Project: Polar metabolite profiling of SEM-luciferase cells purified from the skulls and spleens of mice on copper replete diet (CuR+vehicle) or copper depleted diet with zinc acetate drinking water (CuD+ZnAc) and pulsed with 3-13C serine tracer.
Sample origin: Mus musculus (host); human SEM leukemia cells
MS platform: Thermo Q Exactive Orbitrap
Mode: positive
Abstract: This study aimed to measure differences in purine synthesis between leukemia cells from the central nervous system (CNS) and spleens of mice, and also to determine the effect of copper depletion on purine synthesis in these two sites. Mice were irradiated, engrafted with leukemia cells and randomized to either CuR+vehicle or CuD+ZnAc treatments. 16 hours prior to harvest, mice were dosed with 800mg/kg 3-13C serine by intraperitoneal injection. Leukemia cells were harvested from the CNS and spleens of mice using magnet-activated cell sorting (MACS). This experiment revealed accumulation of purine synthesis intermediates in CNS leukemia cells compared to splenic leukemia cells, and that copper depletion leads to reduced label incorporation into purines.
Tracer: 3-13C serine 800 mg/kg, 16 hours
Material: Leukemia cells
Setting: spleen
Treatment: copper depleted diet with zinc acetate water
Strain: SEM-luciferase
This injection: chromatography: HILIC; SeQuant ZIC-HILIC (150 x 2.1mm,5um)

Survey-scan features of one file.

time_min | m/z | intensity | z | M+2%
12.42 | 112.086 | 6.9e4 | - | -
12.42 | 123.091 | 5.8e4 | - | -
12.42 | 88.021 | 5.4e4 | - | -
12.42 | 114.115 | 5.4e4 | - | -
12.42 | 254.205 | 5.2e4 | - | -
12.42 | 368.145 | 5.1e4 | - | -
12.47 | 216.156 | 6.1e4 | - | -
12.47 | 163.147 | 5.3e4 | - | -
12.51 | 119.085 | 1.7e5 | - | -
12.51 | 445.952 | 5.8e4 | - | -
12.51 | 357.233 | 5.8e4 | - | -
12.53 | 828.226 | 8.9e4 | - | -
12.53 | 173.136 | 5.9e4 | - | -
12.53 | 283.181 | 5.2e4 | - | -
12.55 | 368.079 | 8.0e4 | - | -
12.55 | 324.276 | 6.5e4 | - | -
12.55 | 153.065 | 6.1e4 | - | -
12.55 | 736.510 | 5.7e4 | - | -
12.55 | 164.070 | 5.3e4 | - | -
12.55 | 416.326 | 5.3e4 | - | -
12.57 | 409.037 | 8.0e4 | - | -
12.57 | 162.961 | 6.9e4 | - | -
12.57 | 261.986 | 6.7e4 | - | -
12.57 | 427.062 | 6.1e4 | - | -
12.57 | 333.286 | 5.9e4 | - | -
12.57 | 168.101 | 5.6e4 | - | -
12.57 | 252.153 | 5.5e4 | - | -
12.57 | 413.984 | 5.4e4 | - | -
12.57 | 221.014 | 5.3e4 | - | -
12.59 | 446.069 | 2.2e5 | - | -
12.59 | 184.943 | 5.9e4 | - | -
12.59 | 196.132 | 5.8e4 | - | -
12.61 | 386.073 | 1.7e5 | - | -
12.61 | 156.990 | 6.8e4 | - | -
12.61 | 445.310 | 6.6e4 | - | -
12.61 | 166.097 | 6.0e4 | - | -
12.61 | 285.196 | 5.8e4 | - | -
12.61 | 101.115 | 5.8e4 | - | -
12.61 | 445.072 | 5.6e4 | - | -
12.61 | 433.014 | 5.2e4 | - | -
12.65 | 115.086 | 1.5e5 | - | -
12.65 | 191.138 | 1.1e5 | - | -
12.65 | 363.039 | 8.2e4 | - | -
12.65 | 282.123 | 7.4e4 | - | -
12.65 | 358.351 | 7.2e4 | - | -
12.65 | 351.039 | 6.2e4 | - | -
12.69 | 116.070 | 5.3e5 | - | -
12.69 | 152.106 | 6.6e4 | - | -
12.69 | 339.040 | 6.2e4 | - | -
12.69 | 156.028 | 6.0e4 | - | -
12.69 | 146.081 | 5.6e4 | - | -
12.69 | 228.155 | 5.2e4 | - | -
12.73 | 70.065 | 5.2e4 | - | -
12.77 | 133.097 | 3.9e5 | - | -
12.77 | 119.085 | 1.6e5 | - | -
12.77 | 470.085 | 7.7e4 | - | -
12.77 | 621.285 | 6.8e4 | - | -
12.77 | 439.357 | 5.6e4 | - | -
12.77 | 535.059 | 5.4e4 | - | -
12.79 | 121.028 | 5.3e4 | - | -
12.81 | 196.006 | 5.3e4 | - | -
12.83 | 621.535 | 6.5e4 | - | -
12.83 | 183.039 | 6.1e4 | - | -
12.83 | 208.095 | 5.8e4 | - | -
12.83 | 272.178 | 5.6e4 | - | -
12.83 | 121.039 | 5.4e4 | - | -
12.85 | 604.969 | 8.2e4 | - | -
12.85 | 404.987 | 5.9e4 | - | -
12.85 | 534.096 | 5.6e4 | - | -
12.85 | 173.116 | 5.2e4 | - | -
12.87 | 523.964 | 4.1e5 | 1 | -
12.89 | 258.102 | 5.9e5 | - | -
12.89 | 371.003 | 5.5e5 | 1 | -
12.89 | 563.944 | 2.6e5 | 1 | -
12.89 | 545.932 | 2.4e5 | 1 | 28
12.89 | 235.088 | 2.0e5 | - | -
12.89 | 586.960 | 1.8e5 | 1 | -
12.89 | 392.984 | 1.7e5 | - | -
12.89 | 347.056 | 1.5e5 | - | -
12.89 | 307.065 | 1.1e5 | - | -
12.89 | 221.000 | 1.1e5 | - | -
12.89 | 490.942 | 6.7e4 | - | -
12.89 | 562.960 | 6.5e4 | - | -
12.89 | 225.193 | 6.5e4 | - | -
12.89 | 166.070 | 5.6e4 | - | -
12.89 | 337.315 | 5.5e4 | - | -
12.91 | 331.016 | 2.1e5 | - | -
12.91 | 828.058 | 7.1e4 | - | -
12.91 | 161.095 | 5.3e4 | - | -
12.93 | 196.132 | 5.5e4 | - | -
12.94 | 241.150 | 7.8e4 | - | -
12.94 | 171.076 | 5.1e4 | - | -
12.96 | 118.081 | 9.5e4 | - | -
12.96 | 309.215 | 6.8e4 | - | -
12.96 | 446.360 | 6.0e4 | - | -
12.96 | 350.289 | 6.0e4 | - | -
12.96 | 145.133 | 5.9e4 | - | -
12.96 | 126.066 | 5.4e4 | - | -
12.96 | 143.081 | 5.3e4 | - | -
12.98 | 128.106 | 6.7e4 | - | -
12.98 | 377.307 | 6.3e4 | - | -
12.98 | 356.152 | 6.1e4 | - | -
12.98 | 430.267 | 6.0e4 | - | -
12.98 | 174.112 | 5.8e4 | - | -
12.98 | 284.187 | 5.4e4 | - | -
12.98 | 164.102 | 5.2e4 | - | -
13.00 | 552.086 | 6.1e4 | - | -
13.00 | 164.143 | 6.0e4 | - | -
13.00 | 119.039 | 5.9e4 | - | -
13.00 | 280.181 | 5.9e4 | - | -
13.02 | 118.082 | 9.7e4 | - | -
13.02 | 152.056 | 5.7e4 | - | -
13.02 | 182.117 | 5.3e4 | - | -
13.02 | 140.106 | 5.2e4 | - | -
13.04 | 260.178 | 6.8e4 | - | -
13.06 | 210.074 | 7.6e4 | - | -
13.06 | 397.376 | 7.3e4 | - | -
13.06 | 238.175 | 7.0e4 | - | -
13.06 | 201.232 | 6.9e4 | - | -
13.06 | 337.198 | 6.8e4 | - | -
13.06 | 236.160 | 5.6e4 | - | -
13.08 | 118.082 | 9.1e4 | - | -
13.08 | 364.049 | 6.2e4 | - | -
13.08 | 144.101 | 6.1e4 | - | -
13.08 | 830.427 | 5.6e4 | - | -
13.10 | 161.128 | 2.0e5 | - | -
13.10 | 124.075 | 6.0e4 | - | -
13.10 | 658.476 | 5.9e4 | - | -
13.10 | 519.227 | 5.8e4 | - | -
13.10 | 413.984 | 5.1e4 | - | -
13.12 | 172.981 | 9.3e4 | - | -
13.12 | 153.065 | 6.4e4 | - | -
13.14 | 361.021 | 7.7e4 | - | -
13.14 | 178.158 | 6.2e4 | - | -
13.16 | 166.097 | 6.2e4 | - | -
13.16 | 152.106 | 6.2e4 | - | -
13.18 | 118.090 | 1.1e5 | - | -
13.18 | 416.326 | 7.4e4 | - | -
13.18 | 146.081 | 6.1e4 | - | -
13.18 | 307.255 | 6.0e4 | - | -
13.18 | 166.049 | 5.3e4 | - | -
13.18 | 156.990 | 5.1e4 | - | -
13.20 | 119.085 | 1.8e5 | - | -
13.20 | 238.139 | 5.8e4 | - | -
13.20 | 421.313 | 5.6e4 | - | -
13.20 | 194.080 | 5.6e4 | - | -
13.22 | 165.050 | 5.6e4 | - | -
13.22 | 316.209 | 5.2e4 | - | -
13.24 | 161.164 | 7.4e4 | - | -
13.24 | 445.310 | 6.9e4 | - | -
13.24 | 256.958 | 6.7e4 | - | -
13.24 | 164.102 | 5.5e4 | - | -
13.24 | 112.086 | 5.4e4 | - | -
13.24 | 461.181 | 5.4e4 | - | -
13.26 | 164.006 | 6.9e4 | - | -
13.26 | 150.054 | 6.5e4 | - | -
13.26 | 257.216 | 5.8e4 | - | -
13.26 | 160.060 | 5.6e4 | - | -
13.26 | 272.178 | 5.4e4 | - | -
13.30 | 234.978 | 1.2e5 | - | -
13.30 | 118.081 | 1.0e5 | - | -
13.30 | 254.205 | 6.0e4 | - | -
13.32 | 193.143 | 6.4e4 | - | -
13.32 | 228.155 | 6.0e4 | - | -
13.32 | 143.045 | 5.7e4 | - | -
13.34 | 338.058 | 5.4e4 | - | -
13.38 | 159.168 | 7.1e4 | - | -
13.38 | 175.180 | 5.4e4 | - | -
13.44 | 463.046 | 7.5e4 | - | -
13.45 | 254.102 | 1.0e5 | - | -
13.45 | 164.070 | 5.9e4 | - | -
13.47 | 347.056 | 1.3e5 | - | -
13.49 | 419.059 | 2.3e5 | - | -
13.49 | 179.034 | 1.9e5 | - | -
13.49 | 162.008 | 1.7e5 | - | -
13.49 | 118.081 | 9.7e4 | - | -
13.49 | 446.069 | 6.5e4 | - | -
13.49 | 421.313 | 5.7e4 | - | -
13.49 | 225.193 | 5.2e4 | - | -
13.51 | 181.033 | 8.8e4 | - | -
13.53 | 734.949 | 7.6e4 | - | -
13.53 | 830.427 | 6.4e4 | - | -
13.53 | 498.079 | 5.2e4 | - | -
13.57 | 459.049 | 6.7e4 | - | -
13.57 | 166.049 | 5.8e4 | - | -
13.57 | 145.133 | 5.6e4 | - | -
13.59 | 304.055 | 2.2e5 | - | -
13.59 | 246.175 | 1.6e5 | - | -
13.59 | 360.016 | 1.5e5 | - | -
13.59 | 212.053 | 5.9e4 | - | -
13.61 | 127.072 | 5.3e4 | - | -
13.63 | 367.116 | 2.7e5 | - | -
13.63 | 366.022 | 1.6e5 | - | -
13.63 | 276.062 | 9.8e4 | - | -
13.63 | 194.044 | 7.9e4 | - | -
13.63 | 463.979 | 5.6e4 | - | -
13.65 | 715.027 | 6.4e4 | - | -
13.65 | 286.046 | 5.2e4 | - | -
13.67 | 160.075 | 2.1e5 | - | -
13.69 | 118.090 | 1.1e5 | - | -
13.69 | 481.053 | 8.4e4 | - | -
13.69 | 710.045 | 7.5e4 | - | -
13.69 | 163.147 | 5.8e4 | - | -
13.69 | 147.091 | 5.5e4 | - | -
13.69 | 124.075 | 5.2e4 | - | -
13.71 | 208.095 | 6.4e4 | - | -
13.71 | 238.085 | 5.5e4 | - | -
13.73 | 714.861 | 2.0e5 | - | -
13.73 | 241.150 | 5.3e4 | - | -
13.75 | 714.442 | 1.4e5 | 3 | -
13.75 | 188.175 | 1.3e5 | - | -
13.75 | 779.670 | 1.1e5 | - | -
13.75 | 169.133 | 5.8e4 | - | -
13.75 | 114.127 | 5.4e4 | - | -
13.75 | 307.256 | 5.2e4 | - | -
13.77 | 397.376 | 6.0e4 | - | -
13.77 | 129.102 | 6.0e4 | - | -
13.77 | 154.129 | 5.8e4 | - | -
13.79 | 143.081 | 6.4e4 | - | -
13.79 | 207.122 | 5.7e4 | - | -
13.81 | 130.086 | 4.8e5 | - | -
13.81 | 157.169 | 3.0e5 | - | -
13.81 | 714.526 | 2.3e5 | - | -
13.81 | 779.488 | 1.6e5 | - | -
13.81 | 779.396 | 1.3e5 | - | -
13.81 | 382.323 | 6.6e4 | - | -
13.81 | 208.131 | 6.0e4 | - | -
13.81 | 89.071 | 5.8e4 | - | -
13.81 | 413.984 | 5.4e4 | - | -
13.83 | 714.610 | 3.0e5 | - | -
13.83 | 154.123 | 2.0e5 | - | -
13.83 | 117.113 | 1.3e5 | - | -
13.83 | 177.108 | 8.8e4 | - | -
13.83 | 90.094 | 8.6e4 | - | -
13.83 | 84.080 | 8.1e4 | - | -
13.83 | 118.082 | 6.9e4 | - | -
13.83 | 260.178 | 6.8e4 | - | -
13.83 | 97.076 | 5.3e4 | - | -
13.85 | 137.116 | 9.1e4 | - | -
13.85 | 199.090 | 9.0e4 | - | -
13.85 | 136.100 | 8.6e4 | - | -
13.85 | 74.098 | 5.2e4 | - | -
13.85 | 191.076 | 5.2e4 | - | -
13.87 | 147.076 | 6.2e4 | - | -
13.87 | 101.115 | 6.1e4 | - | -
13.89 | 714.944 | 1.3e5 | - | -
13.91 | 164.102 | 5.2e4 | - | -
13.93 | 118.081 | 9.4e4 | - | -
13.93 | 254.205 | 5.7e4 | - | -
13.95 | 779.850 | 1.1e5 | - | -
13.95 | 857.341 | 9.0e4 | - | -
13.96 | 121.039 | 5.4e4 | - | -
13.98 | 714.693 | 2.3e5 | - | -
14.00 | 118.081 | 8.3e4 | - | -
14.00 | 122.006 | 6.8e4 | - | -
14.04 | 337.198 | 5.4e4 | - | -
14.06 | 366.048 | 4.6e5 | 1 | -
14.06 | 371.003 | 2.0e5 | - | -
14.06 | 349.024 | 1.1e5 | - | -
14.06 | 144.174 | 7.5e4 | - | -
14.06 | 281.020 | 7.0e4 | - | -
14.06 | 415.367 | 5.5e4 | - | -
14.08 | 600.966 | 6.1e4 | - | -
14.08 | 401.011 | 5.6e4 | - | -
14.08 | 228.155 | 5.5e4 | - | -
14.10 | 392.984 | 6.8e4 | - | -
14.10 | 477.340 | 6.3e4 | - | -
14.12 | 118.082 | 8.1e4 | - | -
14.14 | 183.039 | 5.3e4 | - | -
14.16 | 779.306 | 6.3e4 | - | -
14.18 | 399.373 | 6.8e4 | - | -
14.18 | 333.286 | 5.5e4 | - | -
14.20 | 119.085 | 1.7e5 | - | -
14.20 | 449.312 | 1.6e5 | - | -
14.20 | 70.065 | 6.4e4 | - | -
14.20 | 166.097 | 5.4e4 | - | -
14.22 | 560.076 | 1.2e5 | - | -
14.22 | 173.136 | 6.7e4 | - | -
14.22 | 272.178 | 5.6e4 | - | -
14.22 | 252.153 | 5.6e4 | - | -
14.24 | 421.313 | 5.5e4 | - | -
14.24 | 322.896 | 5.3e4 | - | -
14.24 | 183.964 | 5.2e4 | - | -
14.24 | 165.113 | 5.1e4 | - | -
14.26 | 185.117 | 1.5e5 | - | -
14.26 | 216.156 | 6.6e4 | - | -
14.26 | 126.066 | 5.1e4 | - | -
14.28 | 343.243 | 5.7e4 | - | -
14.30 | 185.133 | 1.1e5 | - | -
14.30 | 193.143 | 6.2e4 | - | -
14.30 | 128.106 | 5.9e4 | - | -
14.32 | 158.092 | 7.1e4 | - | -
14.32 | 241.150 | 5.3e4 | - | -
14.34 | 176.115 | 9.6e4 | - | -
14.34 | 140.106 | 6.3e4 | - | -
14.34 | 461.181 | 6.2e4 | - | -
14.34 | 307.255 | 6.0e4 | - | -
14.34 | 114.127 | 5.9e4 | - | -
14.34 | 165.070 | 5.8e4 | - | -
14.36 | 207.107 | 1.9e5 | - | -
14.36 | 187.131 | 1.3e5 | - | -
14.36 | 163.075 | 6.7e4 | - | -
14.36 | 209.043 | 6.2e4 | - | -
14.36 | 186.133 | 6.2e4 | - | -
14.36 | 243.201 | 5.3e4 | - | -
14.38 | 225.193 | 6.5e4 | - | -
14.40 | 176.122 | 3.5e5 | - | -
14.40 | 167.103 | 2.0e5 | - | -
14.40 | 122.084 | 1.3e5 | - | -
14.40 | 229.087 | 6.6e4 | - | -
14.40 | 163.147 | 5.5e4 | - | -
14.40 | 178.158 | 5.2e4 | - | -
14.42 | 184.129 | 4.3e5 | - | -
14.42 | 156.029 | 6.2e4 | - | -
14.42 | 223.093 | 5.8e4 | - | -
14.42 | 137.070 | 5.5e4 | - | -
14.42 | 183.101 | 5.2e4 | - | -
14.44 | 138.105 | 2.3e5 | - | -
14.44 | 185.135 | 1.9e5 | - | -
14.44 | 75.075 | 7.1e4 | - | -
14.44 | 230.135 | 5.6e4 | - | -
14.45 | 172.140 | 7.1e4 | - | -
14.47 | 153.065 | 7.9e4 | - | -
14.47 | 136.075 | 6.9e4 | - | -
14.47 | 166.049 | 5.7e4 | - | -
14.47 | 166.097 | 5.7e4 | - | -
14.47 | 165.050 | 5.4e4 | - | -
14.49 | 156.990 | 6.1e4 | - | -
14.51 | 337.198 | 5.3e4 | - | -
14.53 | 118.090 | 1.1e5 | - | -
14.53 | 397.376 | 6.8e4 | - | -
14.53 | 240.155 | 5.6e4 | - | -
14.53 | 279.092 | 5.5e4 | - | -
14.55 | 120.090 | 6.9e4 | - | -
14.57 | 183.137 | 5.3e4 | - | -
14.57 | 168.101 | 5.2e4 | - | -
14.59 | 174.112 | 5.5e4 | - | -
14.61 | 350.289 | 5.6e4 | - | -
14.63 | 180.894 | 5.6e4 | - | -
14.65 | 710.045 | 5.7e4 | - | -
14.69 | 413.984 | 6.5e4 | - | -
14.71 | 189.134 | 2.2e5 | - | -
14.71 | 119.085 | 1.8e5 | - | -
14.71 | 196.132 | 7.1e4 | - | -
14.71 | 165.113 | 6.0e4 | - | -
14.73 | 382.111 | 1.3e5 | - | -
14.73 | 512.383 | 8.3e4 | - | -
14.73 | 489.332 | 6.6e4 | - | -
14.73 | 221.000 | 6.2e4 | - | -
14.73 | 382.323 | 5.7e4 | - | -
14.73 | 201.232 | 5.6e4 | - | -
14.73 | 658.476 | 5.3e4 | - | -
14.75 | 204.911 | 6.1e4 | - | -
14.75 | 230.135 | 6.0e4 | - | -
14.75 | 145.985 | 6.0e4 | - | -
14.75 | 187.199 | 5.3e4 | - | -
14.75 | 150.091 | 5.2e4 | - | -
14.79 | 118.082 | 7.5e4 | - | -
14.81 | 158.044 | 5.3e4 | - | -
14.83 | 256.148 | 5.1e4 | - | -
14.85 | 183.964 | 6.0e4 | - | -
14.85 | 439.357 | 5.2e4 | - | -
14.87 | 137.096 | 5.8e4 | - | -
14.89 | 121.101 | 5.2e4 | - | -
14.89 | 301.129 | 5.1e4 | - | -
14.91 | 477.340 | 5.2e4 | - | -
14.93 | 337.198 | 5.4e4 | - | -
14.93 | 166.049 | 5.2e4 | - | -
14.95 | 156.174 | 8.1e4 | - | -
14.95 | 234.913 | 5.7e4 | - | -
14.95 | 137.070 | 5.2e4 | - | -
14.95 | 180.174 | 5.2e4 | - | -
14.99 | 163.147 | 5.9e4 | - | -
15.01 | 196.006 | 5.4e4 | - | -
15.01 | 322.896 | 5.1e4 | - | -
15.02 | 120.101 | 7.7e4 | - | -
15.04 | 238.103 | 5.8e4 | - | -
15.04 | 150.091 | 5.8e4 | - | -
15.06 | 181.060 | 5.5e4 | - | -
15.08 | 169.085 | 5.6e4 | - | -
15.08 | 163.071 | 5.4e4 | - | -
15.08 | 126.066 | 5.3e4 | - | -
15.10 | 243.053 | 5.9e4 | - | -
15.12 | 129.065 | 7.2e4 | - | -
15.14 | 237.159 | 6.5e4 | - | -
15.18 | 489.332 | 5.8e4 | - | -
15.18 | 252.117 | 5.2e4 | - | -
15.20 | 119.085 | 2.1e5 | - | -
15.20 | 193.143 | 6.3e4 | - | -
15.28 | 282.123 | 6.1e4 | - | -
15.28 | 421.313 | 5.7e4 | - | -
15.28 | 166.097 | 5.2e4 | - | -
15.30 | 434.931 | 8.4e4 | - | -
15.30 | 665.432 | 5.7e4 | - | -
15.30 | 89.079 | 5.3e4 | - | -
15.30 | 151.086 | 5.1e4 | - | -
15.32 | 456.912 | 2.2e5 | - | -
15.32 | 429.976 | 1.4e5 | - | -
15.32 | 554.871 | 6.6e4 | - | -
15.32 | 156.029 | 5.1e4 | - | -
